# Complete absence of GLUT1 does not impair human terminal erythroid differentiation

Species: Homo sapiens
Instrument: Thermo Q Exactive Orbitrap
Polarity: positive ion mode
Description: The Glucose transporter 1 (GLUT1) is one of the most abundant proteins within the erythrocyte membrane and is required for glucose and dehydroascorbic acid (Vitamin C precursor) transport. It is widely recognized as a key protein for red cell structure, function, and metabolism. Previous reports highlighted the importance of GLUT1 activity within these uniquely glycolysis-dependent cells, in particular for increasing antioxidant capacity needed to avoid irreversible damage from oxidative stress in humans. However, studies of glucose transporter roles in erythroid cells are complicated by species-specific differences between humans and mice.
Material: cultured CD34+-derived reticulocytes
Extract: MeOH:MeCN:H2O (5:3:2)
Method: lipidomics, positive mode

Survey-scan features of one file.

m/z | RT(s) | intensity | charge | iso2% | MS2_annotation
624.350 | 106 | 1.9e6 | 1 | - |
552.329 | 106 | 8.6e5 | 1 | - | C26H51NO9P+
614.483 | 106 | 2.0e5 | 1 | - |
622.408 | 106 | 1.8e5 | 1 | - |
330.336 | 108 | 6.0e5 | - | - | C20H44NO2+
570.457 | 108 | 2.4e5 | 1 | - |
256.300 | 108 | 2.1e5 | - | - |
251.047 | 108 | 1.8e5 | - | - |
530.324 | 109 | 2.0e6 | 1 | - | LPE 22:4, C27H48NO7P [M+H]+
747.478 | 109 | 1.8e6 | 1 | - |
480.308 | 109 | 1.0e6 | 1 | - |
706.451 | 109 | 1.0e6 | 1 | 11 |
360.362 | 109 | 6.8e5 | 1 | - | C25H46N [M]+
480.345 | 109 | 5.0e5 | 1 | - |
652.382 | 109 | 4.4e5 | - | - |
580.361 | 109 | 3.5e5 | 1 | - |
636.423 | 109 | 3.5e5 | - | - |
578.345 | 109 | 3.3e5 | 1 | - |
526.431 | 109 | 2.8e5 | 1 | - |
367.336 | 109 | 1.8e5 | - | - |
482.405 | 110 | 3.0e5 | 1 | - |
463.131 | 110 | 2.5e5 | - | - |
297.082 | 110 | 2.4e5 | - | - |
508.304 | 110 | 2.1e5 | - | - |
223.064 | 110 | 2.1e5 | - | - |
583.377 | 110 | 1.9e5 | 2 | - |
510.356 | 111 | 2.1e6 | 1 | 5 |
650.439 | 111 | 1.4e6 | 1 | - |
731.484 | 111 | 8.7e5 | 1 | - |
438.379 | 111 | 2.7e5 | 1 | 28 |
690.457 | 113 | 2.1e6 | 1 | - |
259.169 | 113 | 5.6e5 | 1 | - | C17H23O2+
300.290 | 113 | 3.0e5 | - | - |
711.386 | 113 | 1.9e5 | - | - |
680.449 | 113 | 1.8e5 | - | - |
508.376 | 114 | 1.2e6 | 1 | - |
608.392 | 114 | 3.1e5 | 1 | - |
491.293 | 114 | 1.9e5 | - | - |
428.373 | 115 | 2.3e6 | - | - |
309.326 | 115 | 4.5e5 | - | - |
464.314 | 117 | 9.5e5 | 1 | - |
270.315 | 117 | 5.6e5 | 1 | - |
688.442 | 117 | 2.7e5 | - | - |
466.330 | 117 | 2.3e5 | - | - |
286.310 | 118 | 5.9e5 | 1 | - |
746.483 | 119 | 1.7e6 | 1 | - |
532.340 | 119 | 6.0e5 | 1 | - | LPE 22:3, C27H50NO7P [M+H]+
787.509 | 119 | 5.5e5 | 1 | - |
622.407 | 119 | 4.6e5 | 1 | - | C31H61NO9P+
566.381 | 119 | 2.9e5 | - | - |
496.421 | 119 | 2.5e5 | 1 | - |
524.371 | 121 | 8.3e7 | 1 | 5 |
546.352 | 121 | 3.0e6 | 1 | - |
582.424 | 121 | 1.9e6 | - | - |
562.326 | 121 | 1.2e6 | 1 | - |
259.169 | 121 | 8.6e5 | 1 | - | C17H23O2+
656.423 | 121 | 4.5e5 | - | - |
277.176 | 121 | 2.8e5 | - | - |
452.394 | 121 | 2.4e5 | 1 | - |
184.073 | 121 | 1.9e5 | - | - |
808.568 | 122 | 2.5e6 | 1 | - |
256.263 | 122 | 1.6e6 | 1 | - |
580.360 | 122 | 1.4e6 | - | - |
703.537 | 122 | 3.3e5 | - | - |
713.472 | 122 | 2.4e5 | - | - |
672.446 | 122 | 2.3e5 | 1 | - |
674.462 | 123 | 3.3e7 | 1 | - |
715.488 | 123 | 1.4e7 | 1 | - |
482.324 | 123 | 2.5e6 | 1 | - |
267.122 | 123 | 1.4e6 | - | - |
323.185 | 123 | 1.2e6 | - | - |
354.336 | 123 | 5.6e5 | 1 | - | C22H44NO2+
664.454 | 123 | 3.5e5 | 1 | - |
639.425 | 123 | 1.7e5 | - | - |
412.389 | 124 | 1.4e6 | 1 | 3 |
336.326 | 124 | 3.8e5 | 1 | - | C22H42NO+
388.394 | 124 | 2.6e5 | - | - |
806.553 | 124 | 1.9e5 | 1 | - |
371.101 | 126 | 6.9e5 | 1 | - |
554.176 | 126 | 6.8e5 | 1 | 29 |
678.470 | 126 | 5.6e5 | 1 | 10 |
430.271 | 126 | 4.7e5 | 1 | - |
714.478 | 126 | 2.0e5 | - | - |
510.392 | 127 | 1.4e6 | - | - | LPC O-18:0, C26H56NO6P [M+H]+
358.368 | 127 | 5.0e5 | - | - |
538.387 | 127 | 4.5e5 | 1 | - | LPC 19:0, C27H56NO7P [M+H]+
508.377 | 127 | 4.0e5 | - | - |
788.543 | 127 | 3.7e5 | 1 | - |
282.279 | 127 | 3.5e5 | - | - |
466.329 | 130 | 2.7e6 | - | - |
551.385 | 130 | 1.7e5 | - | - |
592.397 | 131 | 2.1e5 | - | - |
878.611 | 132 | 3.0e5 | 1 | 14 |
832.568 | 132 | 1.9e5 | 1 | - |
836.601 | 134 | 2.9e6 | 1 | 14 |
594.413 | 134 | 6.6e5 | 1 | - |
578.382 | 135 | 8.6e5 | - | - |
552.403 | 135 | 3.4e5 | - | - | LPC 20:0, C28H58NO7P [M+H]+
363.253 | 135 | 2.3e5 | 1 | - |
444.380 | 136 | 4.9e5 | 1 | - |
834.585 | 136 | 3.5e5 | 1 | - |
463.378 | 136 | 1.7e5 | - | - |
790.558 | 137 | 3.3e6 | 1 | 13 | C42H80NO10P [M+H]+
812.542 | 137 | 1.8e5 | 1 | - | C42H80NNaO10P+
284.295 | 139 | 1.8e6 | 1 | - |
628.194 | 139 | 7.4e5 | 1 | 38 |
669.221 | 139 | 6.6e5 | - | - |
387.326 | 139 | 2.3e5 | - | - |
1023.651 | 140 | 4.0e5 | 1 | - |
592.433 | 140 | 2.1e5 | - | - |
401.341 | 141 | 1.6e7 | 1 | - |
367.336 | 141 | 3.8e6 | 1 | - |
788.543 | 141 | 1.7e6 | 1 | - |
385.346 | 141 | 9.2e5 | 1 | - |
310.310 | 141 | 2.9e5 | - | - |
519.343 | 141 | 2.7e5 | - | - |
622.444 | 143 | 9.9e5 | 1 | - | PC 24:0, C32H64NO8P [M+H]+
804.574 | 143 | 4.7e5 | 1 | - |
814.558 | 143 | 3.9e5 | 1 | - |
860.599 | 144 | 4.3e5 | 1 | 30 |
149.023 | 145 | 2.3e6 | - | - |
415.357 | 145 | 2.2e5 | - | - |
336.326 | 145 | 2.0e5 | - | - |
399.325 | 145 | 1.8e5 | - | - |
391.284 | 147 | 3.4e7 | 1 | 4 |
449.337 | 147 | 8.2e6 | 1 | 5 |
413.266 | 147 | 3.7e6 | 1 | 4 |
279.159 | 147 | 3.3e6 | 1 | - |
209.081 | 147 | 3.0e6 | 1 | - |
191.070 | 147 | 2.9e6 | 1 | - | C11H11O3+
429.240 | 147 | 1.9e6 | 1 | 6 |
478.389 | 147 | 1.6e6 | 1 | - |
167.034 | 147 | 1.6e6 | 1 | - |
436.342 | 147 | 7.7e5 | 1 | - |
150.027 | 147 | 6.1e5 | - | - |
810.527 | 147 | 5.0e5 | 1 | - | PS 38:5, C44H76NO10P [M+H]+
802.557 | 147 | 4.3e5 | 1 | - |
858.584 | 147 | 4.2e5 | 1 | - |
251.127 | 147 | 4.0e5 | - | - | C14H19O4+
770.532 | 147 | 3.2e5 | 1 | - |
403.358 | 147 | 3.1e5 | - | - |
261.148 | 147 | 2.7e5 | - | - |
826.521 | 147 | 2.4e5 | 1 | - |
521.431 | 147 | 2.2e5 | - | - |
464.372 | 147 | 1.7e5 | - | - |
818.589 | 148 | 1.1e7 | 1 | 15 |
383.330 | 148 | 3.6e6 | 1 | - |
756.552 | 148 | 8.0e5 | 1 | - | PC 34:3, C42H78NO8P [M+H]+
840.572 | 148 | 5.8e5 | 1 | - |
876.642 | 148 | 3.3e5 | 1 | - |
885.547 | 148 | 3.3e5 | 1 | 27 |
629.488 | 148 | 3.3e5 | - | - |
744.552 | 148 | 3.1e5 | 1 | 21 |
758.531 | 148 | 2.5e5 | 1 | - |
388.342 | 148 | 2.5e5 | - | - |
842.589 | 148 | 2.1e5 | 1 | - |
774.563 | 149 | 5.1e6 | 1 | - |
371.315 | 149 | 3.1e6 | 1 | - | Di(2-ethylhexyl) adipate, C22H42O4 [M+H]+
636.459 | 149 | 1.3e6 | 1 | - | PC 25:0, C33H66NO8P [M+H]+
1007.655 | 149 | 1.1e6 | 1 | 22 |
702.213 | 149 | 7.6e5 | 1 | - |
312.326 | 149 | 7.2e5 | - | - |
298.310 | 149 | 5.0e5 | - | - |
966.628 | 149 | 4.5e5 | 1 | 19 |
368.425 | 149 | 3.5e5 | 1 | - |
429.369 | 149 | 3.1e5 | - | - |
259.190 | 149 | 2.8e5 | - | - |
760.547 | 149 | 1.9e5 | 1 | 26 |
816.574 | 150 | 2.2e6 | 1 | - |
950.634 | 150 | 1.4e6 | 1 | - |
991.660 | 150 | 1.2e6 | 1 | - |
796.546 | 150 | 3.8e5 | 1 | - |
742.537 | 150 | 3.8e5 | 1 | - |
259.169 | 150 | 1.9e5 | - | - |
772.548 | 153 | 4.4e6 | 1 | - |
844.605 | 153 | 3.2e5 | 1 | 29 |
714.506 | 153 | 2.6e5 | - | - | PE 34:3, C39H72NO8P [M+H]+
338.341 | 154 | 9.8e6 | 1 | - | FA 22:1 amide, C22H43NO [M+H]+
650.475 | 154 | 3.7e6 | 1 | - | C34H69NO8P+
776.575 | 154 | 9.7e5 | 1 | 11 |
758.568 | 154 | 3.9e5 | 1 | - | PC 34:2, C42H80NO8P [M+H]+
788.578 | 154 | 3.1e5 | 1 | 19 |
396.395 | 154 | 2.9e5 | - | - |
1007.662 | 156 | 3.4e5 | - | - |
786.563 | 156 | 2.2e5 | 1 | - |
798.563 | 157 | 1.2e6 | 1 | - | C44H81NO9P+
419.315 | 157 | 1.0e6 | 1 | - |
477.369 | 157 | 3.7e5 | 1 | - |
808.512 | 157 | 3.6e5 | 1 | - | C44H74NO10P [M+H]+
838.559 | 157 | 2.8e5 | - | - |
822.563 | 157 | 1.9e5 | 1 | - |
369.351 | 158 | 4.0e5 | - | - | C27H45+
738.506 | 158 | 3.8e5 | - | - |
784.583 | 158 | 3.7e5 | 1 | 24 |
824.578 | 158 | 2.8e5 | 1 | - |
719.569 | 158 | 2.6e5 | 1 | - |
782.568 | 158 | 2.2e5 | 1 | - |
337.273 | 158 | 2.1e5 | 1 | - |
858.527 | 158 | 2.0e5 | 1 | - |
934.639 | 160 | 6.8e6 | 1 | - |
975.665 | 160 | 5.5e6 | 1 | - |
802.594 | 160 | 2.0e6 | 1 | 17 | C44H85NO9P+
784.511 | 160 | 1.1e6 | - | - | PS 36:4, C42H74NO10P [M+H]+
153.139 | 160 | 8.2e5 | - | - |
834.527 | 160 | 5.3e5 | 1 | - |
722.511 | 160 | 3.8e5 | 1 | - |
599.503 | 160 | 2.9e5 | - | - |
864.573 | 160 | 2.4e5 | - | - |
687.543 | 160 | 2.2e5 | 1 | - | SM 33:2;O2, C38H75N2O6P [M+H]+
764.521 | 160 | 1.9e5 | 1 | - |
387.289 | 160 | 1.7e5 | 1 | - |
756.516 | 160 | 1.7e5 | 1 | - |
366.373 | 161 | 3.6e5 | - | - |
748.526 | 161 | 3.1e5 | 1 | - |
433.331 | 161 | 2.7e5 | 1 | - |
860.646 | 161 | 1.7e5 | 1 | - |
675.543 | 162 | 1.7e7 | 1 | - | SM 32:1;O2, C37H75N2O6P [M+H]+
810.527 | 162 | 7.9e6 | 1 | - |
800.578 | 162 | 1.5e6 | 1 | - |
625.518 | 162 | 5.1e5 | 1 | - |
858.632 | 162 | 1.7e5 | - | - |
801.551 | 163 | 1.5e6 | - | - |
798.527 | 163 | 1.3e6 | 1 | 15 | PS 37:4, C43H76NO10P [M+H]+
219.174 | 163 | 3.8e5 | - | - |
828.609 | 163 | 3.1e5 | 1 | 24 |
740.521 | 163 | 2.6e5 | - | - |
786.525 | 163 | 2.4e5 | 1 | - |
339.289 | 163 | 2.2e5 | - | - |
760.512 | 163 | 1.9e5 | - | - |
890.589 | 163 | 1.9e5 | 1 | - |
701.558 | 165 | 1.7e7 | 1 | - | SM 34:2;O2, C39H77N2O6P [M+H]+
704.522 | 165 | 5.6e5 | 1 | - | PC 30:1, C38H74NO8P [M+H]+
723.486 | 165 | 3.1e5 | 1 | - |
824.542 | 165 | 1.7e5 | - | - |
836.542 | 166 | 4.1e6 | 1 | - | PS 40:6, C46H78NO10P [M+H]+
429.372 | 166 | 1.7e6 | - | - | C29H49O2+
862.558 | 166 | 1.2e6 | 1 | - |
383.330 | 166 | 7.4e5 | - | - |
677.558 | 166 | 6.0e5 | - | - | SM 32:0;O2, C37H77N2O6P [M+H]+
778.537 | 166 | 5.5e5 | 1 | - | PC 36:6, C44H76NO8P [M+H]+
858.524 | 166 | 2.7e5 | - | - |
728.522 | 166 | 2.7e5 | 1 | - | PC 32:3, C40H74NO8P [M+H]+
689.558 | 167 | 7.3e6 | 1 | - |
730.537 | 167 | 4.4e6 | 1 | - |
754.537 | 167 | 4.1e6 | 1 | - |
627.534 | 167 | 3.8e6 | 1 | - |
1267.833 | 167 | 1.6e6 | 1 | 39 |
904.589 | 167 | 1.6e6 | - | - |
788.589 | 167 | 1.3e6 | 1 | - |
1283.828 | 167 | 9.2e5 | 1 | 32 |
727.574 | 167 | 8.9e5 | 1 | - | SM 36:3;O2, C41H79N2O6P [M+H]+
887.562 | 167 | 6.3e5 | 1 | 29 |
447.346 | 167 | 5.1e5 | 1 | - |
341.304 | 167 | 3.0e5 | - | - |
906.599 | 167 | 2.8e5 | - | - |
1242.802 | 167 | 2.4e5 | 1 | - |
812.542 | 169 | 5.1e7 | 1 | 14 |
834.524 | 169 | 1.3e6 | 1 | - |
712.490 | 169 | 9.9e5 | - | - |
826.557 | 169 | 7.7e5 | 1 | - |
715.573 | 169 | 7.2e5 | - | - | SM 35:2;O2, C40H79N2O6P [M+H]+
788.542 | 169 | 6.6e5 | - | - |
505.399 | 169 | 5.5e5 | 1 | - |
850.496 | 169 | 4.2e5 | - | - |
737.499 | 169 | 3.9e5 | - | - |
736.489 | 169 | 3.4e5 | - | - |
519.343 | 169 | 3.1e5 | - | - |
780.552 | 170 | 9.4e6 | 1 | - |
838.604 | 170 | 2.5e6 | 1 | - |
718.536 | 170 | 2.5e5 | - | - |
703.573 | 171 | 1.1e8 | 1 | - |
706.536 | 171 | 1.3e7 | - | - | PC 30:0, C38H76NO8P [M+H]+
756.552 | 171 | 9.6e6 | 1 | - |
462.146 | 171 | 8.6e6 | 1 | - |
838.557 | 171 | 7.5e6 | 1 | - |
445.119 | 171 | 6.2e6 | 1 | - |
744.552 | 171 | 3.3e6 | 1 | - | C41H79NO8P+
814.605 | 171 | 3.0e6 | 1 | - |
768.552 | 171 | 2.6e6 | 1 | - |
864.573 | 171 | 1.2e6 | 1 | - |
826.603 | 171 | 8.3e5 | 1 | - |
429.088 | 171 | 4.9e5 | - | - |
860.539 | 171 | 3.3e5 | - | - |
1271.828 | 171 | 3.1e5 | - | - |
653.548 | 171 | 2.8e5 | - | - |
384.334 | 171 | 2.5e5 | - | - |
489.146 | 171 | 1.9e5 | - | - |
738.505 | 172 | 2.7e6 | 1 | - |
890.635 | 172 | 9.0e5 | - | - |
890.587 | 172 | 7.0e5 | - | - |
856.582 | 172 | 4.3e5 | 1 | - |
798.562 | 172 | 4.1e5 | - | - |
732.552 | 174 | 4.7e7 | 1 | 11 |
806.567 | 174 | 3.2e7 | 1 | - |
790.604 | 174 | 1.2e7 | 1 | - |
729.589 | 174 | 1.1e7 | 1 | - | SM 36:2;O2, C41H81N2O6P [M+H]+
840.572 | 174 | 9.5e6 | 1 | 15 |
864.620 | 174 | 8.9e6 | 1 | - |
764.521 | 174 | 4.5e6 | 1 | - |
832.582 | 174 | 3.0e6 | 1 | - |
770.566 | 174 | 1.8e6 | 1 | - |
1251.836 | 174 | 1.4e6 | - | - |
714.505 | 174 | 1.3e6 | 1 | - |
794.565 | 174 | 1.1e6 | 1 | - | C45H81NO8P+
1226.805 | 174 | 8.7e5 | 1 | 28 |
862.553 | 174 | 7.7e5 | 1 | - |
369.351 | 174 | 6.7e5 | 1 | - | C27H45+
740.556 | 174 | 5.0e5 | - | - |
1208.795 | 174 | 4.0e5 | 1 | - |
688.490 | 174 | 3.0e5 | - | - |
429.372 | 174 | 2.9e5 | - | - |
259.169 | 174 | 2.3e5 | - | - |
782.567 | 175 | 3.0e8 | 1 | - |
758.567 | 175 | 2.6e8 | 1 | - | C42H81NO8P+
840.620 | 175 | 3.3e7 | 1 | - |
804.549 | 175 | 4.7e6 | 1 | - |
1210.810 | 175 | 2.0e6 | 1 | - |
820.522 | 175 | 2.0e6 | 1 | - | C42H81KNNaO8P+
720.552 | 175 | 1.9e6 | 1 | - | PC 31:0, C39H78NO8P [M+H]+
796.523 | 175 | 1.2e6 | - | - |
717.588 | 175 | 1.1e6 | - | - |
195.639 | 175 | 4.8e5 | 2 | - |
752.520 | 175 | 1.9e5 | - | - |
808.582 | 176 | 3.8e7 | 1 | - |
816.620 | 176 | 1.8e7 | 1 | - |
690.505 | 176 | 1.6e6 | - | - |
830.565 | 176 | 7.3e5 | 1 | - |
858.597 | 176 | 6.4e5 | - | - | PC 42:8, C50H84NO8P [M+H]+
866.588 | 176 | 5.9e5 | 1 | - |
846.535 | 176 | 1.9e5 | - | - |
692.516 | 176 | 1.9e5 | - | - |
740.521 | 177 | 6.0e7 | 1 | 12 | C41H75NO8P+
746.567 | 177 | 6.4e6 | 1 | - |
716.521 | 177 | 4.8e6 | 1 | - | C39H75NO8P+
834.598 | 177 | 3.9e6 | 1 | - | PC 40:6, C48H84NO8P [M+H]+
866.634 | 177 | 3.8e6 | 1 | - |
790.535 | 177 | 2.1e6 | 1 | - |
762.503 | 177 | 1.4e6 | 1 | - |
790.571 | 177 | 8.2e5 | 1 | - |
804.618 | 177 | 7.8e5 | 1 | - |
892.651 | 177 | 5.3e5 | 1 | - |
823.540 | 177 | 2.5e5 | - | - |
734.568 | 179 | 5.4e7 | 1 | 11 |
766.536 | 179 | 3.2e7 | 1 | - |
766.572 | 179 | 1.0e7 | 1 | - |
796.582 | 179 | 8.7e6 | 1 | 14 | C45H83NO8P+
772.582 | 179 | 6.1e6 | 1 | - | C43H82NO8P [M+H]+
792.619 | 179 | 5.1e6 | - | - |
818.602 | 179 | 4.5e6 | 1 | - |
731.604 | 179 | 3.5e6 | - | - |
748.526 | 179 | 1.8e6 | 1 | - |
756.549 | 179 | 1.2e6 | 1 | - |
830.635 | 179 | 8.0e5 | 1 | - |
816.552 | 179 | 6.4e5 | - | - |
876.655 | 179 | 6.4e5 | 1 | - |
1474.074 | 179 | 3.5e5 | - | - |
536.164 | 180 | 4.0e7 | 1 | 30 |
768.587 | 180 | 2.6e7 | 1 | 20 |
792.588 | 180 | 1.2e7 | 1 | - | PC O-38:6, C46H82NO7P [M+H]+
744.588 | 180 | 4.9e6 | 1 | - |
742.572 | 180 | 2.4e6 | 1 | - |
816.586 | 180 | 1.2e6 | 1 | - |
754.535 | 180 | 9.3e5 | 1 | - |
850.640 | 180 | 8.8e5 | 1 | - |
860.613 | 180 | 7.6e5 | 1 | - |
807.636 | 180 | 5.1e5 | - | - |
822.597 | 180 | 4.1e5 | 1 | - |
842.568 | 180 | 1.9e5 | - | - |
760.583 | 181 | 3.6e8 | 1 | 12 | PC 34:1, C42H82NO8P [M+H]+
794.603 | 181 | 7.0e7 | 1 | - | PC O-38:5, C46H84NO7P [M+H]+
818.636 | 181 | 2.2e7 | 1 | - |
724.526 | 181 | 1.4e7 | 1 | 12 |
852.656 | 181 | 5.5e6 | 1 | - |
184.073 | 181 | 3.5e6 | 1 | - |
792.551 | 181 | 3.3e6 | 1 | - |
798.538 | 181 | 2.1e6 | - | - |
774.541 | 181 | 2.1e6 | 1 | - |
757.620 | 181 | 9.8e5 | - | - |
190.143 | 181 | 5.4e5 | - | - |
181.014 | 181 | 2.1e5 | - | - |
810.598 | 182 | 8.6e7 | 1 | 16 | PC 38:4, C46H84NO8P [M+H]+
786.598 | 182 | 6.4e7 | 1 | - |
750.541 | 182 | 2.7e7 | 1 | - |
1194.815 | 182 | 1.6e7 | 1 | 34 |
868.651 | 182 | 1.1e7 | 1 | 16 |
718.536 | 182 | 8.3e6 | 1 | 11 |
844.651 | 182 | 7.6e6 | 1 | - |
836.613 | 182 | 6.4e6 | 1 | - |
783.635 | 182 | 2.5e6 | - | - |
832.581 | 182 | 1.8e6 | 1 | - | C46H84NNaO8P+
782.603 | 182 | 1.6e6 | - | - |
748.583 | 182 | 1.3e6 | 1 | - |
894.666 | 182 | 8.7e5 | 1 | - |
772.523 | 182 | 6.2e5 | 1 | - |
848.555 | 182 | 6.2e5 | - | - |
806.603 | 182 | 2.1e5 | - | - |
390.276 | 182 | 1.9e5 | - | - |
361.273 | 182 | 1.8e5 | - | - |
768.552 | 184 | 4.3e7 | 1 | 13 |
774.598 | 184 | 8.2e6 | 1 | - |
